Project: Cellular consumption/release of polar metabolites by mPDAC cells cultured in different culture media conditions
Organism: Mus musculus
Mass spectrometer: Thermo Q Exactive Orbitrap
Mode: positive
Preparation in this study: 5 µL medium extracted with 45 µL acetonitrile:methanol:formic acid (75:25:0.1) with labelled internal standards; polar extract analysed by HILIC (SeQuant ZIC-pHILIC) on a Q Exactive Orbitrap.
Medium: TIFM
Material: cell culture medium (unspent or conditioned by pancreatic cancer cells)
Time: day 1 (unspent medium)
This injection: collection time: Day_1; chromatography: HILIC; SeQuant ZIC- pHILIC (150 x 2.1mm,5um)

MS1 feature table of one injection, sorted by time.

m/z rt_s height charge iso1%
780.731 133 1.4e5 - -
76.284 134 8.7e5 - -
789.552 134 3.6e5 - -
251.186 134 3.2e5 - -
217.108 134 2.8e5 - -
838.631 134 2.5e5 - -
301.950 134 1.5e5 - -
981.280 135 6.1e5 - -
335.017 135 2.8e5 - -
458.235 135 2.6e5 - -
405.415 135 2.0e5 - -
272.259 135 1.9e5 - -
166.154 135 1.6e5 - -
772.612 135 1.4e5 - -
687.203 135 1.2e5 - -
476.308 136 3.9e5 - -
468.310 136 3.2e5 - -
158.154 136 3.0e5 - -
817.584 136 2.6e5 - -
271.362 136 2.0e5 - -
441.340 136 1.9e5 - -
591.497 136 1.4e5 - -
678.571 136 1.4e5 - -
453.289 137 5.1e5 - -
360.062 137 3.1e5 - -
328.234 137 2.4e5 - -
875.790 137 1.9e5 - -
432.281 138 7.5e5 1 24
451.289 138 6.8e5 - -
818.581 138 5.0e5 - -
183.102 138 1.3e5 - -
229.200 138 1.3e5 - -
350.418 138 1.2e5 - -
79.623 138 1.2e5 - -
424.003 140 3.5e5 - -
146.118 140 1.5e5 - -
467.349 140 1.4e5 - -
358.244 140 1.4e5 - -
199.170 140 1.3e5 - -
324.130 141 2.5e5 - -
600.324 141 2.3e5 - -
485.273 141 1.6e5 - -
836.617 141 1.4e5 - -
244.191 142 7.4e5 - -
357.280 142 3.2e5 - -
740.606 142 2.0e5 - -
327.202 142 1.9e5 - -
428.250 142 1.6e5 - -
210.170 142 1.3e5 - -
406.139 142 1.3e5 - -
480.158 142 1.2e5 - -
180.102 142 1.0e5 - -
213.160 142 7.9e4 - -
226.181 143 5.1e5 - -
343.296 143 4.5e5 - -
294.156 143 2.2e5 - -
749.594 143 2.0e5 - -
314.218 143 1.8e5 - -
219.143 143 1.5e5 - -
193.144 143 1.5e5 - -
776.623 143 1.5e5 - -
585.272 143 1.4e5 - -
773.589 143 1.4e5 - -
415.283 143 1.1e5 - -
530.264 143 1.0e5 - -
384.584 143 9.1e4 - -
457.241 144 2.4e5 - -
253.165 144 1.6e5 - -
392.288 144 1.4e5 - -
253.156 144 1.3e5 - -
321.042 144 1.2e5 - -
496.363 144 1.2e5 - -
703.576 145 2.6e5 - -
400.245 145 2.2e5 - -
270.192 145 2.1e5 - -
389.113 145 1.1e5 - -
360.363 145 1.1e5 - -
92.080 145 7.9e4 - -
283.176 147 7.4e5 - -
384.224 147 2.1e5 - -
309.182 147 1.2e5 - -
158.097 147 8.1e4 - -
654.440 148 3.6e5 1 44
156.139 148 3.2e5 - -
320.367 148 2.4e5 - -
340.197 148 1.8e5 - -
190.144 148 1.6e5 - -
424.032 148 1.5e5 3 52
230.176 148 1.4e5 - -
520.511 148 1.1e5 - -
335.040 148 1.0e5 - -
423.426 148 9.9e4 - -
221.170 148 9.4e4 - -
276.145 148 8.6e4 - -
200.146 149 4.5e5 - -
128.107 149 4.5e5 - -
236.167 149 3.4e5 - -
185.129 149 2.3e5 - -
306.182 149 2.3e5 - -
428.374 149 2.1e5 - -
